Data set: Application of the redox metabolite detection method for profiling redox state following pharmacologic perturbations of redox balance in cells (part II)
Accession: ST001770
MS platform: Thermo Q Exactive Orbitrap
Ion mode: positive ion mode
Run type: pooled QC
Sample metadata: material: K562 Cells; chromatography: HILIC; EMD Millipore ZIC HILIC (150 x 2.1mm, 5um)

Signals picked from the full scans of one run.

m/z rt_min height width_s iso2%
154.097 12.43 4.4e4 31 -
218.139 12.43 4.1e4 24 -
212.164 12.43 4.0e4 20 -
234.918 12.43 4.0e4 18 -
126.066 12.43 3.8e4 13 -
364.136 12.43 3.8e4 11 -
527.942 12.43 3.7e4 13 -
438.378 12.43 3.2e4 17 -
760.218 12.43 2.9e4 11 -
117.139 12.43 2.8e4 9 -
322.992 12.47 1.1e5 37 -
198.905 12.47 5.1e4 28 -
136.950 12.47 5.0e4 28 -
144.927 12.47 3.8e4 28 -
376.892 12.47 3.3e4 20 -
176.924 12.47 3.2e4 24 -
685.201 12.47 3.1e4 11 -
194.140 12.47 3.0e4 20 -
483.991 12.51 1.3e5 26 -
223.954 12.51 3.9e4 20 -
185.117 12.51 3.5e4 33 -
222.920 12.51 3.2e4 20 -
168.946 12.51 3.1e4 15 -
169.086 12.51 2.7e4 9 -
369.249 12.54 8.7e4 24 -
139.018 12.54 7.1e4 13 -
505.959 12.54 6.8e4 26 -
141.091 12.54 5.5e4 223 -
155.079 12.54 5.1e4 20 -
709.647 12.54 3.9e4 13 -
165.113 12.54 3.8e4 15 -
113.060 12.54 3.6e4 11 -
176.989 12.54 3.4e4 9 -
106.086 12.54 3.2e4 15 -
136.087 12.54 3.2e4 15 -
214.180 12.54 3.0e4 9 -
203.223 12.58 1.1e5 188 -
709.790 12.58 5.3e4 22 -
207.159 12.58 4.4e4 118 -
324.217 12.58 4.3e4 11 -
181.122 12.58 3.5e4 9 -
237.170 12.58 3.4e4 11 -
83.060 12.58 3.4e4 22 -
482.405 12.58 3.2e4 9 -
182.190 12.58 2.8e4 9 -
621.442 12.61 6.5e4 11 -
291.639 12.61 4.5e4 39 -
211.169 12.61 4.4e4 164 -
621.318 12.61 4.3e4 15 -
192.138 12.61 4.1e4 52 -
759.220 12.61 3.9e4 37 -
156.138 12.61 3.5e4 20 -
140.126 12.61 3.2e4 13 -
304.175 12.61 3.2e4 9 -
212.164 12.65 3.9e4 9 -
424.101 12.65 3.9e4 9 -
139.075 12.65 3.6e4 17 -
463.147 12.65 3.5e4 41 -
283.175 12.65 3.3e4 22 -
135.080 12.65 3.1e4 15 -
367.927 12.65 2.9e4 11 -
256.175 12.65 2.8e4 13 -
444.332 12.65 2.7e4 13 -
709.934 12.69 8.5e4 31 -
277.940 12.69 6.6e4 24 -
710.221 12.69 6.2e4 15 -
225.196 12.69 5.2e4 98 -
357.249 12.69 5.0e4 20 -
384.938 12.69 4.9e4 22 -
235.080 12.69 4.5e4 26 -
137.082 12.69 3.4e4 20 -
226.159 12.69 3.1e4 11 -
302.989 12.72 1.3e5 24 -
318.967 12.72 1.1e5 28 -
261.121 12.72 9.6e4 26 -
265.947 12.72 7.1e4 28 -
398.934 12.72 7.1e4 22 -
382.956 12.72 6.6e4 20 -
322.034 12.72 6.0e4 17 -
376.951 12.72 6.0e4 17 -
343.912 12.72 5.9e4 26 -
189.135 12.72 5.8e4 20 -
482.939 12.72 5.2e4 11 -
584.900 12.72 4.8e4 11 -
259.939 12.72 4.5e4 9 -
301.006 12.72 4.3e4 9 -
621.569 12.72 4.0e4 15 -
125.036 12.72 3.6e4 59 -
357.906 12.72 3.2e4 11 -
247.227 12.72 3.1e4 11 -
195.138 12.72 3.0e4 11 -
185.154 12.72 2.7e4 9 -
304.023 12.76 1.2e5 20 -
283.957 12.76 1.2e5 28 -
278.974 12.76 1.1e5 22 -
499.950 12.76 1.1e5 13 -
345.050 12.76 8.5e4 20 -
281.962 12.76 8.2e4 20 -
483.972 12.76 7.7e4 15 -
296.985 12.76 7.5e4 20 -
360.973 12.76 7.0e4 17 -
498.916 12.76 7.0e4 20 -
442.959 12.76 6.7e4 13 -
578.882 12.76 5.5e4 13 -
458.923 12.76 5.4e4 13 -
284.991 12.76 5.0e4 13 -
300.022 12.76 4.7e4 15 -
455.053 12.76 4.3e4 15 -
421.321 12.76 4.1e4 9 -
154.990 12.76 4.1e4 96 -
282.996 12.76 3.8e4 9 -
324.022 12.76 3.6e4 17 -
113.060 12.76 3.3e4 13 -
295.951 12.76 3.2e4 11 -
181.122 12.76 3.2e4 9 -
415.211 12.76 3.2e4 24 -
304.986 12.76 3.1e4 11 -
144.102 12.80 8.1e4 22 -
301.955 12.80 7.3e4 30 -
359.939 12.80 6.6e4 20 -
193.095 12.80 6.1e4 41 -
679.898 12.80 4.7e4 9 -
181.991 12.80 4.2e4 13 -
477.969 12.80 4.0e4 9 -
562.904 12.80 3.9e4 9 -
399.144 12.80 3.8e4 24 -
194.154 12.80 3.0e4 28 -
357.282 12.83 4.0e4 39 -
89.060 12.83 4.0e4 63 -
254.994 12.83 3.6e4 20 -
197.154 12.83 3.4e4 35 -
141.051 12.83 3.3e4 15 -
294.227 12.83 3.3e4 11 -
236.073 12.83 3.3e4 9 -
349.929 12.87 4.6e4 24 -
127.075 12.87 4.2e4 48 -
115.123 12.87 2.9e4 9 -
262.907 12.90 7.1e4 114 -
383.904 12.90 4.6e4 26 -
223.063 12.90 3.9e4 83 -
663.453 12.90 3.7e4 17 -
218.139 12.90 3.2e4 11 -
124.041 12.90 2.7e4 9 -
285.181 12.94 3.5e4 17 -
239.128 12.94 3.4e4 41 -
121.076 12.94 2.9e4 13 -
198.112 12.94 2.7e4 15 -
230.175 12.98 4.3e4 90 -
310.310 12.98 3.9e4 105 -
182.190 12.98 3.2e4 9 -
760.218 12.98 3.2e4 17 -
142.098 12.98 2.7e4 13 -
405.009 13.01 1.3e5 15 -
603.024 13.01 8.8e4 15 -
226.159 13.01 3.3e4 13 -
233.967 13.01 3.2e4 15 -
598.068 13.05 9.0e4 15 -
171.100 13.05 4.4e4 68 -
422.036 13.05 4.3e4 11 -
115.095 13.05 4.2e4 15 -
74.060 13.05 3.6e4 50 -
166.098 13.05 2.9e4 9 -
229.235 13.09 3.1e4 42 -
103.956 13.09 2.9e4 17 -
197.008 13.09 2.7e4 9 -
257.152 13.12 5.5e4 15 -
100.076 13.12 4.1e4 129 -
113.964 13.12 3.3e4 13 -
371.315 13.12 2.8e4 9 -
195.138 13.12 2.7e4 11 -
523.998 13.16 7.8e4 39 -
709.790 13.16 5.7e4 15 -
183.102 13.16 3.7e4 48 -
344.228 13.16 3.3e4 61 -
194.154 13.16 3.1e4 18 -
194.140 13.16 3.1e4 11 -
198.112 13.16 3.0e4 22 -
455.081 13.20 5.1e4 13 -
212.084 13.20 4.8e4 35 -
212.105 13.20 4.6e4 11 -
125.096 13.20 4.5e4 197 -
760.218 13.20 3.9e4 33 -
165.113 13.20 3.8e4 42 -
364.136 13.20 3.5e4 9 -
176.924 13.20 3.4e4 13 -
483.991 13.20 3.1e4 11 -
247.226 13.20 2.9e4 20 -
303.920 13.20 2.8e4 11 -
119.040 13.20 2.8e4 18 -
199.990 13.20 2.7e4 15 -
217.950 13.23 9.7e4 77 -
139.018 13.23 7.8e4 37 -
101.060 13.23 5.4e4 55 -
153.051 13.23 4.8e4 74 -
90.091 13.23 3.7e4 26 -
200.164 13.23 3.3e4 15 -
182.165 13.23 3.3e4 46 -
170.129 13.23 3.1e4 24 -
122.006 13.27 4.6e4 61 -
166.098 13.27 3.5e4 26 -
160.076 13.27 3.4e4 42 -
192.138 13.27 3.1e4 15 -
198.962 13.27 2.7e4 9 -
162.929 13.31 1.2e5 359 -
172.097 13.31 5.2e4 254 -
238.898 13.31 5.0e4 68 -
168.946 13.31 5.0e4 90 -
212.105 13.31 4.3e4 9 -
215.158 13.31 3.7e4 26 -
113.060 13.31 3.3e4 35 -
415.211 13.31 3.3e4 9 -
236.897 13.31 2.9e4 15 -
139.018 13.34 7.3e4 11 -
268.893 13.34 5.1e4 72 -
260.880 13.34 4.0e4 24 -
153.127 13.34 4.0e4 31 -
135.080 13.34 3.3e4 26 -
215.973 13.34 3.2e4 20 -
226.936 13.34 3.1e4 24 -
304.175 13.34 3.1e4 15 -
227.200 13.34 2.8e4 11 -
234.134 13.34 2.7e4 18 -
226.097 13.34 2.7e4 9 -
355.154 13.38 6.7e4 105 -
201.973 13.38 5.5e4 77 -
144.927 13.38 5.3e4 215 -
154.097 13.38 4.1e4 57 -
193.134 13.38 3.9e4 15 -
177.149 13.38 3.6e4 42 -
621.441 13.38 3.3e4 9 -
438.378 13.38 3.3e4 24 -
226.159 13.38 2.9e4 22 -
198.906 13.42 8.1e4 70 -
239.932 13.42 5.3e4 66 -
198.128 13.42 5.0e4 123 -
128.107 13.42 4.8e4 236 -
212.164 13.42 4.3e4 61 -
376.060 13.42 4.0e4 44 -
300.201 13.42 3.8e4 18 -
398.874 13.42 3.7e4 22 -
251.046 13.42 3.7e4 42 -
127.087 13.42 3.6e4 90 -
365.207 13.42 3.5e4 20 -
130.933 13.42 3.4e4 35 -
254.994 13.42 3.2e4 11 -
136.931 13.42 3.1e4 33 -
350.326 13.42 2.8e4 15 -
186.912 13.45 9.5e4 155 -
257.152 13.45 6.1e4 22 -
226.904 13.45 4.6e4 35 -
120.972 13.45 4.5e4 72 -
177.055 13.45 4.4e4 26 -
169.086 13.45 3.4e4 37 -
163.098 13.45 3.3e4 20 -
362.898 13.45 3.3e4 11 -
115.123 13.45 3.2e4 28 -
194.140 13.45 3.1e4 13 -
127.075 13.45 2.9e4 9 -
196.967 13.45 2.9e4 31 -
223.954 13.49 4.5e4 48 -
611.184 13.49 4.3e4 241 -
280.983 13.49 3.3e4 22 -
403.305 13.49 3.3e4 22 -
421.321 13.49 3.1e4 24 -
144.175 13.52 4.3e4 190 -
106.086 13.52 4.0e4 61 -
220.919 13.52 3.5e4 46 -
294.227 13.52 3.3e4 13 -
371.315 13.52 3.2e4 18 -
239.128 13.52 3.2e4 50 -
488.358 13.56 3.7e4 39 -
226.086 13.56 3.1e4 9 -
155.990 13.56 2.8e4 11 -
191.077 13.60 1.5e5 18 -
282.221 13.60 5.9e4 330 -
231.069 13.60 5.3e4 22 -
185.117 13.60 4.7e4 46 -
289.053 13.60 4.6e4 20 -
170.118 13.60 4.2e4 72 -
685.202 13.60 4.1e4 35 -
137.082 13.60 3.8e4 33 -
277.179 13.60 3.8e4 28 -
229.074 13.60 3.5e4 9 -
113.964 13.60 3.5e4 18 -
289.248 13.60 3.3e4 11 -
156.102 13.60 3.3e4 13 -
116.107 13.60 3.1e4 11 -
121.076 13.60 3.1e4 57 -
358.200 13.63 1.6e5 15 -
246.181 13.63 1.5e5 15 -
155.127 13.63 5.8e4 18 -
84.081 13.63 5.7e4 13 -
129.102 13.63 5.5e4 22 -
304.066 13.63 5.2e4 9 -
178.123 13.63 4.9e4 87 -
209.075 13.63 4.1e4 13 -
142.086 13.63 3.6e4 33 -
225.052 13.63 3.4e4 11 -
186.149 13.63 3.3e4 18 -
256.175 13.63 3.3e4 15 -
436.342 13.63 3.2e4 31 -
285.181 13.63 3.2e4 28 -
168.113 13.63 3.1e4 31 -
200.164 13.63 3.1e4 31 -
217.107 13.63 3.0e4 9 -
180.102 13.63 2.9e4 24 -
91.054 13.63 2.8e4 22 -
254.994 13.63 2.8e4 11 -
96.957 13.67 5.0e4 355 -
367.134 13.67 4.9e4 9 -
114.066 13.67 4.3e4 74 -
209.154 13.67 4.1e4 44 -
198.112 13.67 3.4e4 18 -
576.410 13.67 3.3e4 24 -
235.080 13.67 3.2e4 20 -
157.097 13.67 2.9e4 11 -
223.096 13.67 2.7e4 18 -
257.153 13.71 8.3e4 24 -
194.154 13.71 4.1e4 26 -
128.071 13.71 4.0e4 53 -
247.226 13.71 3.5e4 11 -
197.154 13.71 3.5e4 55 -
532.384 13.71 3.4e4 33 -
280.983 13.71 3.3e4 24 -
123.080 13.71 3.1e4 33 -
229.235 13.71 3.0e4 22 -
191.128 13.71 3.0e4 20 -
214.939 13.71 2.7e4 11 -
316.188 13.74 8.4e4 103 -
280.104 13.74 4.8e4 103 -
399.250 13.74 4.7e4 107 -
127.075 13.74 3.9e4 20 -
357.282 13.74 3.5e4 26 -
103.956 13.74 3.0e4 22 -
219.195 13.78 5.2e4 241 -
126.103 13.78 5.0e4 57 -
233.175 13.78 4.6e4 107 -
709.932 13.78 4.1e4 11 -
219.971 13.78 3.7e4 24 -
185.154 13.78 3.6e4 68 -
141.051 13.78 3.5e4 66 -
156.138 13.78 3.3e4 18 -
140.107 13.78 3.1e4 9 -
153.127 13.78 3.0e4 26 -
194.140 13.78 2.8e4 9 -
139.018 13.82 7.4e4 24 -
199.990 13.82 3.6e4 31 -
193.134 13.82 3.5e4 37 -
115.075 13.82 3.2e4 9 -
215.973 13.82 3.1e4 26 -
126.066 13.82 2.9e4 28 -
166.098 13.82 2.7e4 18 -
177.958 13.85 5.5e4 155 -
376.892 13.85 5.4e4 68 -
177.091 13.85 4.0e4 87 -
183.102 13.85 3.9e4 33 -
182.165 13.85 3.6e4 15 -
207.159 13.85 3.5e4 24 -
177.148 13.85 3.4e4 18 -
256.983 13.85 3.3e4 15 -
259.956 13.85 3.2e4 15 -
403.305 13.85 3.0e4 9 -
203.993 13.85 3.0e4 18 -
251.047 13.85 2.9e4 9 -
298.915 13.85 2.8e4 33 -
280.105 13.89 4.1e4 22 -
136.931 13.89 3.5e4 9 -
377.926 13.89 3.1e4 24 -
760.218 13.89 2.7e4 9 -
222.921 13.93 5.0e4 66 -
212.105 13.93 4.6e4 13 -
260.880 13.93 4.3e4 18 -
113.060 13.93 3.8e4 9 -
220.938 13.93 3.5e4 24 -
180.964 13.96 6.0e4 55 -
374.903 13.96 5.3e4 64 -
226.904 13.96 4.2e4 15 -
362.897 13.96 3.5e4 31 -
274.994 13.96 3.4e4 20 -
174.947 13.96 3.3e4 24 -
137.096 13.96 3.1e4 9 -
163.098 13.96 3.0e4 9 -
125.038 13.96 3.0e4 15 -
354.035 13.96 2.8e4 15 -
265.179 14.00 5.1e4 208 -
234.918 14.00 4.9e4 68 -
224.164 14.00 4.5e4 61 -
100.039 14.00 3.3e4 64 -
236.897 14.00 3.3e4 11 -
198.113 14.00 3.2e4 11 -
113.964 14.00 3.2e4 11 -
140.126 14.00 3.2e4 26 -
79.021 14.00 3.0e4 13 -
221.139 14.00 2.7e4 9 -
257.152 14.04 5.5e4 11 -
212.105 14.04 5.3e4 17 -
211.169 14.04 4.3e4 85 -
230.175 14.04 4.1e4 61 -
117.091 14.04 3.8e4 77 -
83.060 14.04 3.3e4 11 -
